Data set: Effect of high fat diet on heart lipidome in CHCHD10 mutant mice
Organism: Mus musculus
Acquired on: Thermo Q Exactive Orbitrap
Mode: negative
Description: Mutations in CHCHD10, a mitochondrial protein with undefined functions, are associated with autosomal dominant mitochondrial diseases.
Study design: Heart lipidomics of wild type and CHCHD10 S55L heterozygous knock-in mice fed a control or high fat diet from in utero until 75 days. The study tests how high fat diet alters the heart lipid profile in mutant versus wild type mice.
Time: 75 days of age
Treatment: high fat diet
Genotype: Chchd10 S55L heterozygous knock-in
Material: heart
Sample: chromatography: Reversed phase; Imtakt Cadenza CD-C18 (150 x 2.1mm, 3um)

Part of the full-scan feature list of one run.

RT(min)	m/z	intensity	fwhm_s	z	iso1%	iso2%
17.98	636.2778	1.3e5	6	-	-	-
17.98	783.5188	1.2e5	13	-	-	-
17.98	647.4658	1.2e5	6	-	-	-
17.98	695.9953	1.1e5	29	-	-	-
18.00	832.5134	4.3e5	13	-	-	-
18.00	955.5520	1.6e5	14	-	-	-
18.02	1008.5502	4.8e5	13	1	55	-
18.02	1083.5717	1.3e5	13	-	-	-
18.02	1065.5269	1.1e5	9	-	-	-
18.04	962.5549	3.4e5	16	-	-	-
18.04	898.5887	1.3e5	9	-	-	-
18.04	1026.5251	1.2e5	10	-	-	-
18.06	833.5125	2.0e5	20	-	-	-
18.06	1501.0986	1.6e5	9	-	-	-
18.06	842.5309	1.4e5	9	-	-	-
18.06	956.5565	1.4e5	9	-	-	-
18.06	1541.0739	1.3e5	8	-	-	-
18.06	824.5816	1.2e5	6	-	-	-
18.06	891.5772	1.0e5	11	-	-	-
18.08	858.5275	5.1e5	10	1	57	-
18.08	692.0008	3.9e5	84	-	-	-
18.08	673.4814	3.2e5	14	1	35	-
18.08	325.1841	2.9e5	22	1	23	-
18.08	1014.5658	2.4e5	11	1	39	-
18.08	840.5167	2.0e5	10	-	-	-
18.08	843.5365	1.5e5	9	-	-	-
18.08	1475.0807	1.2e5	6	-	-	-
18.08	249.9776	1.1e5	7	-	-	-
18.08	853.5347	9.6e4	7	-	-	-
18.08	640.6249	9.5e4	8	-	-	-
18.08	235.9256	8.7e4	12	-	-	-
18.08	702.5088	8.7e4	7	-	-	-
18.10	808.5130	1.2e5	8	1	82	-
18.12	1514.0576	3.6e5	7	1	79	55
18.12	1433.0711	3.0e5	7	1	82	36
18.12	231.9313	1.8e5	15	-	-	-
18.12	904.5687	1.6e5	8	-	-	-
18.12	1209.7817	1.3e5	7	-	-	-
18.12	1560.1219	8.6e4	5	-	-	-
18.12	602.8916	7.0e4	9	-	-	-
18.12	312.1718	6.6e4	13	-	-	-
18.14	807.4924	2.6e5	5	-	-	-
18.14	1490.0540	1.6e5	8	1	86	-
18.14	850.5973	1.5e5	13	-	-	-
18.14	858.4883	1.4e5	7	-	-	-
18.14	1488.0419	1.3e5	7	-	-	-
18.14	1464.0448	1.2e5	6	-	-	-
18.14	1469.0183	1.1e5	5	-	-	-
18.14	723.0305	1.1e5	7	-	-	-
18.14	909.4474	1.1e5	6	-	-	-
18.15	785.5086	4.2e5	8	-	-	-
18.15	723.4495	2.3e5	7	-	-	-
18.15	1496.0447	2.0e5	9	1	72	-
18.15	1562.0776	2.0e5	7	-	-	-
18.15	806.4779	1.9e5	9	-	-	-
18.15	852.4717	1.8e5	8	1	62	-
18.15	914.5384	1.3e5	8	-	-	-
18.15	722.0020	1.1e5	9	-	-	-
18.15	473.2819	1.1e5	12	-	-	-
18.15	1443.1151	1.0e5	7	-	-	-
18.15	1495.0297	7.7e4	7	-	-	-
18.17	723.5829	2.9e5	8	-	-	-
18.17	694.9945	2.4e5	47	-	-	-
18.17	909.5983	2.3e5	7	1	46	-
18.17	339.1996	2.1e5	17	-	-	-
18.17	1470.0302	1.9e5	7	1	81	-
18.17	728.5246	1.7e5	10	-	-	-
18.17	833.5701	1.2e5	11	-	-	-
18.17	699.4969	1.2e5	10	-	-	-
18.17	690.0048	1.0e5	20	-	-	-
18.17	634.8820	8.8e4	10	-	-	-
18.19	778.6354	4.7e5	9	-	-	-
18.19	866.5909	3.2e5	11	1	60	-
18.19	906.6230	2.1e5	7	-	-	-
18.19	1524.0858	1.5e5	10	-	-	-
18.19	862.5213	1.3e5	5	-	-	-
18.21	934.6474	4.9e5	8	1	60	-
18.21	860.5406	2.5e5	9	-	-	-
18.21	801.5645	2.0e5	9	-	-	-
18.21	672.4976	1.1e5	8	-	-	-
18.23	1498.0641	5.7e5	7	1	89	57
18.23	862.5972	4.2e5	18	-	-	-
18.23	862.5595	4.0e5	11	-	-	-
18.23	1453.1124	2.6e5	7	1	117	-
18.23	1572.1216	2.4e5	7	1	82	-
18.23	1237.7774	2.0e5	8	-	-	-
18.23	1550.0821	1.8e5	5	-	-	-
18.23	920.6021	1.6e5	5	-	-	-
18.25	842.5944	5.0e5	10	-	-	-
18.25	1279.8245	2.7e5	8	1	82	-
18.25	1598.1383	2.5e5	10	1	61	-
18.25	749.4622	2.4e5	6	-	-	-
18.25	928.5929	2.1e5	8	1	85	-
18.25	1282.0775	1.9e5	7	-	-	-
18.25	934.5348	1.7e5	6	-	-	-
18.25	1506.0883	1.5e5	9	1	97	-
18.25	564.5037	1.5e5	11	-	-	-
18.27	1479.1255	4.6e5	7	1	81	-
18.27	792.5874	3.2e5	10	-	-	-
18.27	591.5226	2.6e5	7	-	-	-
